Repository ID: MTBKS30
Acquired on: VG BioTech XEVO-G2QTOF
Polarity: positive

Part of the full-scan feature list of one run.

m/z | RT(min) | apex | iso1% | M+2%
122.924 | 0.82 | 1.5e3 | - | -
206.885 | 0.82 | 1.1e3 | - | -
130.049 | 0.89 | 4.8e2 | - | -
84.044 | 0.89 | 3.6e2 | - | -
381.080 | 0.94 | 8.5e2 | - | -
162.023 | 0.99 | 1.1e2 | - | -
233.071 | 1.00 | 6.5e1 | - | -
130.047 | 1.01 | 4.3e1 | - | -
233.057 | 1.02 | 7.9e1 | - | -
179.052 | 1.09 | 8.1e1 | - | -
76.022 | 1.10 | 4.4e1 | - | -
308.084 | 1.12 | 1.3e2 | - | -
179.050 | 1.17 | 1.4e2 | - | -
84.043 | 1.18 | 4.4e1 | - | -
308.093 | 1.21 | 1.1e2 | - | -
130.052 | 1.37 | 1.4e2 | - | -
116.020 | 1.38 | 4.9e1 | - | -
308.093 | 1.39 | 5.4e2 | - | -
179.048 | 1.39 | 4.3e2 | - | -
84.047 | 1.39 | 8.2e1 | - | -
187.054 | 1.39 | 5.3e1 | - | -
76.019 | 1.40 | 1.4e2 | - | -
84.044 | 1.40 | 1.1e2 | - | -
162.022 | 1.40 | 4.0e2 | - | -
233.057 | 1.40 | 1.8e2 | - | -
130.047 | 1.42 | 7.7e1 | - | -
68.995 | 1.57 | 5.0e1 | - | -
93.071 | 1.81 | 3.9e1 | - | -
121.064 | 1.83 | 2.0e2 | - | -
86.096 | 1.87 | 2.7e2 | - | -
132.101 | 1.90 | 5.5e1 | - | -
135.046 | 2.20 | 2.4e2 | - | -
89.038 | 2.20 | 1.4e2 | - | -
117.034 | 2.20 | 1.2e2 | - | -
163.038 | 2.21 | 1.2e3 | 13 | -
145.027 | 2.21 | 2.1e2 | - | -
164.046 | 2.21 | 4.6e1 | - | -
89.108 | 2.21 | 2.3e2 | - | -
135.042 | 2.22 | 1.6e2 | - | -
251.139 | 2.22 | 1.2e3 | - | -
145.031 | 2.22 | 2.8e2 | - | -
117.032 | 2.23 | 2.1e2 | - | -
72.080 | 2.23 | 1.6e2 | - | -
234.108 | 2.24 | 1.5e2 | - | -
120.080 | 2.29 | 1.6e3 | 17 | -
103.053 | 2.29 | 1.6e2 | - | -
167.086 | 2.29 | 6.9e1 | - | -
117.034 | 2.43 | 3.7e2 | - | -
89.107 | 2.43 | 2.9e2 | - | -
163.038 | 2.43 | 1.4e3 | - | -
135.043 | 2.43 | 2.8e2 | - | -
145.028 | 2.43 | 3.7e2 | - | -
89.038 | 2.43 | 1.7e2 | - | -
251.138 | 2.44 | 1.4e3 | 18 | -
234.113 | 2.44 | 3.2e2 | - | -
72.079 | 2.44 | 1.4e2 | - | -
164.041 | 2.44 | 1.7e2 | - | -
117.030 | 2.45 | 1.8e2 | - | -
72.082 | 2.45 | 7.2e1 | - | -
89.039 | 2.46 | 7.3e1 | - | -
89.108 | 2.48 | 6.9e1 | - | -
248.129 | 2.68 | 4.7e1 | - | -
265.155 | 2.68 | 3.8e2 | - | -
178.058 | 2.69 | 9.8e1 | - | -
89.038 | 2.69 | 4.7e1 | - | -
177.054 | 2.69 | 4.3e2 | - | -
145.027 | 2.69 | 2.5e2 | - | -
117.035 | 2.69 | 1.5e2 | - | -
188.072 | 2.80 | 2.3e2 | - | -
118.065 | 2.80 | 1.2e2 | - | -
146.058 | 2.81 | 1.5e2 | - | -
265.154 | 2.90 | 1.6e2 | - | -
304.050 | 2.94 | 1.0e2 | - | -
77.039 | 3.06 | 9.6e1 | - | -
145.028 | 3.07 | 2.4e3 | 12 | -
135.044 | 3.07 | 1.6e3 | 8 | -
107.049 | 3.07 | 3.1e2 | - | -
79.055 | 3.07 | 1.3e2 | - | -
163.039 | 3.08 | 5.0e3 | 10 | -
117.033 | 3.08 | 1.2e3 | 14 | -
89.038 | 3.09 | 9.5e2 | 9 | -
135.048 | 3.21 | 5.4e1 | - | -
163.034 | 3.25 | 1.2e2 | - | -
135.046 | 3.26 | 6.2e1 | - | -
145.026 | 3.39 | 5.4e2 | 11 | -
135.043 | 3.39 | 4.7e2 | - | -
89.038 | 3.39 | 3.2e2 | - | -
163.038 | 3.39 | 1.7e3 | 8 | -
117.034 | 3.40 | 5.2e2 | - | -
89.040 | 3.40 | 2.1e2 | - | -
236.190 | 3.52 | 1.4e2 | - | -
235.180 | 3.53 | 1.8e3 | - | -
86.096 | 3.53 | 1.0e3 | 12 | -
236.182 | 3.55 | 2.0e2 | - | -
933.239 | 3.64 | 2.4e2 | - | -
803.196 | 3.65 | 1.2e2 | 78 | -
934.268 | 3.65 | 1.1e2 | - | -
857.214 | 3.65 | 3.4e1 | - | -
934.246 | 3.66 | 1.5e2 | 48 | -
803.223 | 3.67 | 1.4e2 | - | -
933.192 | 3.68 | 2.6e1 | - | -
835.268 | 3.69 | 9.8e1 | - | -
932.243 | 3.69 | 7.0e2 | - | -
934.249 | 3.70 | 2.4e2 | - | -
705.250 | 3.70 | 8.9e1 | - | -
834.284 | 3.70 | 1.2e2 | 36 | -
834.264 | 3.70 | 1.2e2 | - | -
852.295 | 3.71 | 8.2e1 | - | -
688.225 | 3.71 | 7.7e1 | - | -
706.243 | 3.71 | 3.7e1 | - | -
689.230 | 3.72 | 6.7e1 | 61 | -
916.252 | 3.73 | 1.0e3 | - | -
917.244 | 3.73 | 4.1e2 | 58 | -
918.228 | 3.73 | 1.2e2 | - | -
917.282 | 3.76 | 8.1e1 | - | -
611.160 | 3.92 | 9.6e1 | - | -
304.062 | 3.93 | 1.0e2 | - | -
449.107 | 4.12 | 2.6e3 | 23 | -
287.054 | 4.12 | 9.6e3 | 17 | 2
286.045 | 4.13 | 8.2e1 | - | -
135.044 | 4.13 | 6.0e1 | - | -
451.099 | 4.13 | 2.1e1 | - | -
287.022 | 4.15 | 3.1e1 | - | -
288.054 | 4.15 | 8.1e2 | - | -
289.062 | 4.16 | 1.2e2 | - | -
287.056 | 4.23 | 4.4e2 | - | -
609.164 | 4.29 | 4.4e2 | - | -
529.208 | 4.30 | 9.5e1 | - | -
511.202 | 4.30 | 1.8e2 | - | -
610.168 | 4.30 | 1.1e2 | - | -
434.118 | 4.48 | 5.6e1 | - | -
433.119 | 4.49 | 2.6e2 | - | -
272.079 | 4.49 | 5.1e1 | - | -
271.060 | 4.50 | 1.1e3 | 21 | -
433.107 | 4.50 | 2.1e2 | - | -
301.070 | 4.58 | 5.0e2 | - | -
463.115 | 4.59 | 1.4e2 | - | -
464.128 | 4.59 | 4.6e1 | - | -
632.236 | 4.66 | 1.8e2 | - | -
122.023 | 4.66 | 4.2e1 | - | -
633.214 | 4.67 | 8.1e1 | - | -
632.198 | 4.67 | 6.9e1 | - | -
689.249 | 4.76 | 1.1e2 | - | -
818.275 | 4.77 | 6.4e2 | - | -
510.182 | 4.78 | 9.2e1 | - | -
122.032 | 4.78 | 6.6e1 | - | -
491.172 | 4.78 | 3.2e1 | - | -
648.213 | 4.79 | 8.8e2 | 40 | -
122.026 | 4.79 | 9.4e1 | - | -
122.027 | 4.88 | 6.4e1 | - | -
648.194 | 4.89 | 1.2e2 | - | -
650.203 | 4.89 | 8.1e1 | - | -
650.236 | 4.89 | 2.8e1 | - | -
630.190 | 4.90 | 5.5e1 | - | -
527.208 | 5.07 | 7.8e1 | - | -
607.167 | 5.08 | 1.2e2 | - | -
510.198 | 5.10 | 1.1e2 | - | -
491.178 | 5.18 | 1.1e2 | - | -
510.196 | 5.19 | 1.1e2 | - | -
155.085 | 5.19 | 9.6e1 | - | -
492.177 | 5.20 | 5.7e1 | - | -
173.094 | 5.20 | 8.1e1 | - | -
511.190 | 5.22 | 8.0e1 | - | -
159.079 | 5.25 | 4.7e1 | - | -
509.183 | 5.25 | 1.1e3 | 30 | -
491.176 | 5.26 | 1.9e2 | - | -
491.165 | 5.27 | 1.2e2 | - | -
510.191 | 5.27 | 2.6e2 | - | -
147.084 | 5.28 | 4.3e1 | - | -
511.196 | 5.29 | 8.7e1 | - | -
493.185 | 5.33 | 4.6e2 | - | -
593.154 | 5.33 | 1.1e2 | - | -
465.197 | 5.34 | 8.9e1 | - | -
451.166 | 5.34 | 7.6e1 | - | -
592.169 | 5.35 | 1.5e2 | - | -
493.176 | 5.39 | 8.0e1 | - | -
566.212 | 5.43 | 1.4e2 | 41 | -
565.226 | 5.43 | 1.3e2 | - | -
565.203 | 5.46 | 2.2e2 | - | -
171.079 | 5.50 | 3.8e1 | - | -
463.169 | 5.50 | 3.8e1 | - | -
423.150 | 5.51 | 7.3e1 | - | -
528.190 | 5.52 | 3.1e2 | - | -
527.201 | 5.53 | 1.2e3 | 32 | -
509.190 | 5.53 | 3.1e2 | - | -
464.180 | 5.54 | 4.3e1 | - | -
485.174 | 5.55 | 6.0e1 | - | -
528.216 | 5.56 | 1.2e2 | - | -
481.207 | 5.56 | 1.0e2 | - | -
527.194 | 5.62 | 2.1e2 | - | -
509.190 | 5.70 | 1.6e2 | - | -
510.186 | 5.71 | 1.4e2 | - | -
511.202 | 5.86 | 1.9e2 | - | -
483.203 | 5.88 | 1.1e3 | 43 | -
609.171 | 5.88 | 5.5e2 | - | -
465.203 | 5.89 | 1.9e2 | - | -
610.161 | 5.90 | 2.1e2 | - | -
591.151 | 5.90 | 5.5e1 | - | -
512.188 | 5.90 | 4.3e1 | - | -
493.195 | 5.91 | 1.4e2 | - | -
485.202 | 5.94 | 8.8e1 | - | -
510.169 | 6.03 | 8.0e1 | - | -
509.184 | 6.04 | 5.4e2 | - | -
492.167 | 6.04 | 1.5e2 | - | -
493.186 | 6.06 | 2.3e1 | - | -
492.158 | 6.07 | 3.8e1 | - | -
707.386 | 6.31 | 1.2e2 | - | -
509.179 | 6.33 | 3.6e2 | - | -
493.179 | 6.62 | 3.0e2 | - | -
145.065 | 6.62 | 3.8e1 | - | -
495.198 | 6.62 | 1.2e2 | - | -
159.081 | 6.62 | 3.6e1 | - | -
493.189 | 6.63 | 3.9e2 | - | -
253.087 | 7.69 | 4.6e1 | - | -
511.197 | 7.71 | 1.5e3 | 29 | -
387.154 | 7.71 | 5.0e1 | - | -
451.180 | 7.73 | 1.2e2 | - | -
495.189 | 7.73 | 1.0e2 | - | -
159.079 | 7.73 | 8.6e1 | - | -
155.084 | 7.74 | 7.3e1 | - | -
493.186 | 7.74 | 8.0e2 | - | -
494.180 | 7.78 | 1.1e2 | - | -
249.264 | 10.87 | 2.7e1 | - | -
95.087 | 10.91 | 6.6e1 | - | -
93.068 | 11.14 | 5.3e1 | - | -
91.054 | 11.15 | 2.1e1 | - | -
124.111 | 11.17 | 8.0e1 | - | -
224.165 | 11.19 | 3.6e2 | - | -
124.112 | 11.34 | 1.4e2 | - | -
607.294 | 11.40 | 1.5e3 | - | -
609.289 | 11.40 | 2.0e2 | - | -
606.286 | 11.43 | 1.2e2 | - | -
108.904 | 11.74 | 4.6e1 | - | -
147.933 | 11.79 | 1.6e2 | - | -
813.494 | 11.87 | 5.6e2 | - | -
815.496 | 11.87 | 1.3e2 | - | -
147.931 | 12.26 | 1.8e2 | - | -
147.930 | 12.32 | 1.9e2 | - | -
149.928 | 12.32 | 1.6e2 | - | -
108.902 | 12.34 | 8.0e1 | - | -
224.164 | 12.60 | 2.4e2 | - | -
149.933 | 12.70 | 1.2e2 | - | -
106.903 | 12.74 | 4.7e1 | - | -
97.965 | 13.19 | 7.4e1 | - | -
97.968 | 13.45 | 8.2e1 | - | -
97.968 | 13.52 | 6.7e1 | - | -
97.970 | 14.12 | 6.8e1 | - | -
97.965 | 14.51 | 3.5e1 | - | -
